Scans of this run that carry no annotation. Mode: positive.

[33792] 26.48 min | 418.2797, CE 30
59.0607 , 40;
64.9426 , 35;
74.0962 , 45;
88.1121 , 100;
136.0945 , 30;
174.9198 , 34;
312.8894 , 34

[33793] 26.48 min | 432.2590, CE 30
70.1229 , 26;
74.0960 , 38;
88.1120 , 100;
101.4179 , 30;
124.0714 , 30;
153.4662 , 33;
186.2768 , 32

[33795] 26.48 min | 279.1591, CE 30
149.0234 , 100

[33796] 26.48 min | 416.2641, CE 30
52.0690 , 71;
88.1120 , 100;
274.9676 , 58

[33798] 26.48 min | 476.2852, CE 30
83.9854 , 57;
88.1120 , 100;
154.8988 , 52;
361.0849 , 58

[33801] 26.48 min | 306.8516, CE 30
60.1665 , 12;
74.5083 , 13;
84.1871 , 12;
87.8344 , 12;
164.9199 , 100;
172.3337 , 14

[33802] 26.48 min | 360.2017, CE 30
59.5915 , 31;
88.1119 , 100;
97.0641 , 40;
154.4593 , 35;
303.3593 , 33

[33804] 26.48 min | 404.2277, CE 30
59.0603 , 25;
68.6869 , 20;
88.1117 , 100;
143.7500 , 23;
164.9209 , 57;
227.3277 , 23

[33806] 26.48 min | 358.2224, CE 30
88.1120 , 100;
102.4370 , 27;
124.0149 , 27;
138.6918 , 30;
139.7037 , 26;
149.7794 , 28;
154.4567 , 27

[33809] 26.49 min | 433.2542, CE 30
59.0603 , 100;
104.9923 , 37;
186.9944 , 27;
193.2060 , 24

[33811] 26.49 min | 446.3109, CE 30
54.2899 , 34;
73.6646 , 33;
88.1121 , 100;
89.7475 , 27;
134.7212 , 29;
159.8799 , 30

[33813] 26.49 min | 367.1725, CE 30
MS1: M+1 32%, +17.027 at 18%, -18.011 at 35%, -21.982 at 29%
109.9721 , 93;
120.8610 , 100;
199.1838 , 88;
206.1361 , 84

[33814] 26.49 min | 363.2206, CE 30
59.0603 , 54;
66.9823 , 25;
104.9923 , 100;
154.1001 , 23

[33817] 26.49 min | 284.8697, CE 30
164.9206 , 100;
219.1381 , 12;
238.1014 , 12

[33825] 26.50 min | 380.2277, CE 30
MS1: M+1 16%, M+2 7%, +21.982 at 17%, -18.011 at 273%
52.4990 , 75;
93.4532 , 87;
104.4181 , 88;
112.8594 , 98;
160.5681 , 87;
257.6140 , 100;
284.1469 , 79;
329.8032 , 92

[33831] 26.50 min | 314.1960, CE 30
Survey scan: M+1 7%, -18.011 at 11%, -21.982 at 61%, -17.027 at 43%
71.1207 , 100;
101.2145 , 93;
164.9376 , 85;
200.4345 , 92

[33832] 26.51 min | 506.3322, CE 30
88.1119 , 100;
101.6328 , 29;
190.2908 , 31

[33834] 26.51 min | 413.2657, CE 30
53.4081 , 53;
80.1611 , 47;
96.3001 , 64;
132.8830 , 64;
295.4424 , 58;
330.7875 , 58;
413.2695 , 100

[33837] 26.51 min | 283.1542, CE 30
64.7214 , 64;
75.2219 , 67;
104.9922 , 100;
274.2530 , 56

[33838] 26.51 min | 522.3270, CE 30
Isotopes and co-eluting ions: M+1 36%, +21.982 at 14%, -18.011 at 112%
88.1117 , 88;
152.9748 , 93;
169.8928 , 93;
464.5272 , 100

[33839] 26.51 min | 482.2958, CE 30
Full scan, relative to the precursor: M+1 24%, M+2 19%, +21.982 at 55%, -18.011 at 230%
53.4554 , 86;
59.2737 , 86;
60.7727 , 100;
64.6010 , 79;
66.6963 , 88;
71.1831 , 91;
78.7967 , 97;
94.4974 , 87;
94.6692 , 89;
131.5844 , 83

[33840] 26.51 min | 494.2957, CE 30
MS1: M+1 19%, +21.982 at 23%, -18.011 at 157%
52.8110 , 100;
123.6492 , 68;
141.4465 , 68;
149.8002 , 84;
232.6899 , 91;
277.7877 , 70;
307.3553 , 86;
325.4084 , 89;
381.3024 , 77

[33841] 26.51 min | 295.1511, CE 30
54.6037 , 38;
140.4482 , 38;
194.2656 , 38;
197.7771 , 39;
295.1528 , 100

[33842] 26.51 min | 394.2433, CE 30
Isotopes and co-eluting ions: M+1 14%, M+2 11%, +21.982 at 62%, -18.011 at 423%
97.0645 , 100;
180.3306 , 85;
210.7600 , 88;
219.2311 , 84

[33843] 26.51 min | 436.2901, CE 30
57.0143 , 74;
61.1534 , 68;
68.4627 , 72;
106.1605 , 72;
149.0231 , 100;
234.5509 , 92;
264.5043 , 79;
401.7685 , 72

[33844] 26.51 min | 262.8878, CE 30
246.3448 , 100

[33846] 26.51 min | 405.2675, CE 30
59.0603 , 100;
91.9074 , 25;
94.9798 , 25;
147.1676 , 24;
164.9201 , 36;
275.1690 , 30;
303.0176 , 29;
375.0204 , 32

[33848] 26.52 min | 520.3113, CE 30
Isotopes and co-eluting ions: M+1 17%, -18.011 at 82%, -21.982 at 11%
67.9764 , 89;
88.1121 , 93;
307.9855 , 80;
397.3163 , 100

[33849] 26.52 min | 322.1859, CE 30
50.5652 , 81;
52.7186 , 85;
56.3222 , 100;
78.3444 , 95;
126.5390 , 89;
288.0675 , 89

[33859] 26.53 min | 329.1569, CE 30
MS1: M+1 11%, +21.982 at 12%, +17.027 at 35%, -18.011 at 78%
104.9923 , 100;
164.9207 , 66;
183.0625 , 35;
197.0780 , 43;
247.0038 , 37;
255.1211 , 40;
329.1586 , 53

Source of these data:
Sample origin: Caenorhabditis elegans
MS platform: Thermo Orbitrap ID-X Tribrid
Medium: NGM plates with OP50, 51 mM NaCl
Method: positive mode lipidomics, C18
Time: day 1 adult
Material: whole worms (day 1 adults)
Genotype: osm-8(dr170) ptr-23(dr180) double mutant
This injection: sample source: C.Elegans tissue
Project: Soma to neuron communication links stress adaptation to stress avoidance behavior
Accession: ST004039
